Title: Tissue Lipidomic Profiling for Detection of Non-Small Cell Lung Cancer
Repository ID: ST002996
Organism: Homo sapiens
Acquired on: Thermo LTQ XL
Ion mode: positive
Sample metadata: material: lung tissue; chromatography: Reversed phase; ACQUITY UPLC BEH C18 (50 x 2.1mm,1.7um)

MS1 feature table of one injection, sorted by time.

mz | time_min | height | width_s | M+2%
895.737 | 14.36 | 1.1e7 | 19 | -
650.645 | 14.38 | 8.9e8 | 10 | 12
632.634 | 14.38 | 4.9e8 | 10 | 11
672.626 | 14.38 | 2.6e7 | 12 | 11
264.268 | 14.38 | 1.1e7 | 10 | -
708.697 | 14.40 | 1.7e7 | 13 | 13
830.662 | 14.44 | 3.3e7 | 8 | 16
962.755 | 14.46 | 1.0e7 | 8 | 21
653.663 | 14.54 | 4.3e7 | 9 | 4
570.561 | 14.54 | 1.3e7 | 11 | -
881.758 | 14.54 | 1.2e7 | 14 | -
890.779 | 14.56 | 1.4e7 | 36 | -
832.714 | 14.58 | 2.4e7 | 9 | 20
916.794 | 14.58 | 2.4e7 | 18 | -
858.729 | 14.58 | 1.4e7 | 12 | -
664.660 | 14.60 | 3.2e7 | 9 | -
646.649 | 14.60 | 1.6e7 | 9 | 14
871.737 | 14.60 | 1.2e7 | 14 | 22
840.683 | 14.60 | 1.0e7 | 9 | 14
914.780 | 14.66 | 3.7e7 | 16 | -
888.765 | 14.66 | 2.7e7 | 17 | -
897.753 | 14.66 | 1.4e7 | 15 | 22
577.519 | 14.68 | 1.3e7 | 13 | -
1030.804 | 14.68 | 9.6e6 | 11 | 31
636.665 | 14.70 | 1.9e7 | 9 | 10
339.289 | 14.70 | 1.5e7 | 13 | -
874.723 | 14.70 | 1.2e7 | 10 | 18
738.660 | 14.73 | 1.0e7 | 10 | 19
764.676 | 14.75 | 2.5e7 | 8 | 13
790.692 | 14.75 | 1.4e7 | 10 | 17
584.576 | 14.77 | 1.4e7 | 13 | -
678.675 | 14.81 | 3.3e7 | 8 | 13
990.788 | 14.81 | 1.9e7 | 8 | 24
660.665 | 14.81 | 1.7e7 | 8 | 12
896.710 | 14.81 | 1.1e7 | 7 | 22
1172.898 | 14.87 | 9.0e7 | 9 | 36
747.607 | 14.91 | 1.1e7 | 10 | -
880.718 | 14.95 | 2.4e8 | 9 | 23
863.691 | 14.95 | 8.8e7 | 9 | 23
197.081 | 14.95 | 2.1e7 | 9 | -
885.672 | 14.95 | 1.5e7 | 8 | 20
894.755 | 14.97 | 3.2e7 | 10 | -
1148.898 | 14.97 | 1.9e7 | 10 | 36
598.592 | 14.99 | 2.2e7 | 12 | -
868.739 | 15.02 | 9.5e6 | 16 | -
599.503 | 15.08 | 1.1e8 | 22 | 10
766.691 | 15.10 | 1.6e7 | 9 | 16
792.707 | 15.12 | 1.9e7 | 9 | 17
844.738 | 15.18 | 5.0e7 | 12 | -
818.722 | 15.18 | 1.9e7 | 15 | -
1124.898 | 15.22 | 1.1e8 | 9 | 31
1150.913 | 15.22 | 2.0e7 | 9 | 37
896.770 | 15.24 | 1.3e8 | 17 | -
870.754 | 15.26 | 1.5e8 | 12 | -
920.769 | 15.28 | 1.5e7 | 10 | -
601.519 | 15.31 | 2.8e7 | 24 | -
858.754 | 15.37 | 9.8e6 | 9 | -
122.081 | 15.39 | 1.2e7 | 45 | -
103.112 | 15.41 | 1.3e7 | 91 | -
794.722 | 15.43 | 2.2e7 | 8 | -
820.738 | 15.45 | 7.8e7 | 10 | 18
846.754 | 15.47 | 2.4e8 | 11 | 19
122.081 | 15.49 | 1.5e7 | 6 | -
872.771 | 15.51 | 1.1e9 | 10 | 19
877.724 | 15.51 | 2.6e7 | 16 | -
913.796 | 15.51 | 1.8e7 | 11 | -
893.698 | 15.51 | 1.4e7 | 13 | -
976.816 | 15.51 | 1.1e7 | 14 | -
575.503 | 15.51 | 1.0e7 | 11 | -
898.785 | 15.53 | 2.2e8 | 16 | -
922.784 | 15.55 | 2.5e7 | 18 | -
914.813 | 15.55 | 1.3e7 | 11 | 17
1076.936 | 15.58 | 2.2e7 | 9 | 33
860.769 | 15.62 | 3.7e7 | 8 | -
103.112 | 15.62 | 1.3e7 | 16 | -
886.785 | 15.64 | 2.2e7 | 11 | -
834.754 | 15.64 | 1.4e7 | 11 | -
903.740 | 15.68 | 9.6e6 | 16 | -
369.351 | 15.70 | 1.6e8 | 6 | 4
666.618 | 15.70 | 5.2e7 | 6 | 14
924.800 | 15.70 | 5.0e7 | 13 | -
122.081 | 15.70 | 1.8e7 | 22 | -
822.753 | 15.76 | 8.6e7 | 10 | 19
796.738 | 15.76 | 1.5e7 | 11 | 12
853.724 | 15.76 | 1.4e7 | 16 | -
874.786 | 15.79 | 1.6e9 | 11 | 19
848.770 | 15.79 | 4.6e8 | 11 | 19
879.740 | 15.79 | 4.8e7 | 15 | -
895.714 | 15.79 | 1.9e7 | 15 | 23
575.503 | 15.79 | 1.9e7 | 13 | -
900.800 | 15.81 | 3.8e8 | 13 | -
916.828 | 15.81 | 1.4e7 | 17 | -
100.088 | 15.81 | 1.4e7 | 13 | -
905.755 | 15.81 | 1.2e7 | 17 | -
978.831 | 15.81 | 1.2e7 | 17 | -
915.811 | 15.83 | 2.1e7 | 15 | -
103.112 | 15.85 | 1.3e7 | 9 | -
121.122 | 15.91 | 5.8e7 | 123 | -
888.800 | 15.93 | 4.3e7 | 9 | -
862.785 | 15.93 | 4.0e7 | 10 | -
836.769 | 15.93 | 1.5e7 | 10 | 23
1076.935 | 15.93 | 1.4e7 | 10 | -
952.831 | 15.95 | 1.4e7 | 10 | -
926.815 | 15.96 | 8.0e7 | 13 | -
881.755 | 16.04 | 3.9e7 | 18 | -
577.518 | 16.04 | 3.7e7 | 10 | 8
603.534 | 16.04 | 2.2e7 | 13 | -
917.828 | 16.04 | 1.8e7 | 18 | -
897.730 | 16.04 | 1.6e7 | 15 | -
918.843 | 16.04 | 1.3e7 | 32 | -
980.847 | 16.04 | 1.0e7 | 18 | -
876.801 | 16.06 | 1.2e9 | 9 | 19
902.816 | 16.06 | 4.3e8 | 12 | 22
850.785 | 16.06 | 4.0e8 | 10 | 18
369.351 | 16.06 | 3.8e7 | 9 | 4
100.312 | 16.06 | 1.5e7 | 12 | -
855.740 | 16.06 | 1.4e7 | 15 | -
551.503 | 16.06 | 1.3e7 | 13 | -
100.423 | 16.06 | 1.0e7 | 7 | -
824.769 | 16.08 | 1.0e8 | 13 | 17
907.771 | 16.10 | 1.8e7 | 17 | -
928.830 | 16.12 | 4.2e7 | 21 | -
1060.941 | 16.15 | 2.9e7 | 10 | 34
890.816 | 16.19 | 3.1e7 | 9 | 28
864.801 | 16.21 | 2.0e7 | 10 | 24
954.846 | 16.21 | 1.2e7 | 13 | -
103.112 | 16.31 | 1.6e7 | 29 | -
904.832 | 16.33 | 2.4e8 | 9 | 21
930.847 | 16.33 | 3.7e7 | 12 | 25
122.081 | 16.33 | 2.0e7 | 33 | -
909.787 | 16.33 | 1.4e7 | 13 | 24
878.816 | 16.35 | 2.0e8 | 9 | 19
883.770 | 16.35 | 1.3e7 | 14 | -
852.801 | 16.37 | 1.1e8 | 9 | 19
906.847 | 16.60 | 3.5e7 | 9 | 21
122.081 | 16.60 | 1.9e7 | 6 | -
932.863 | 16.60 | 1.7e7 | 10 | 25
880.832 | 16.62 | 5.3e7 | 9 | 18
908.863 | 16.87 | 1.3e7 | 8 | 18
121.123 | 17.26 | 7.7e7 | 74 | -
121.123 | 17.88 | 8.8e7 | 36 | -
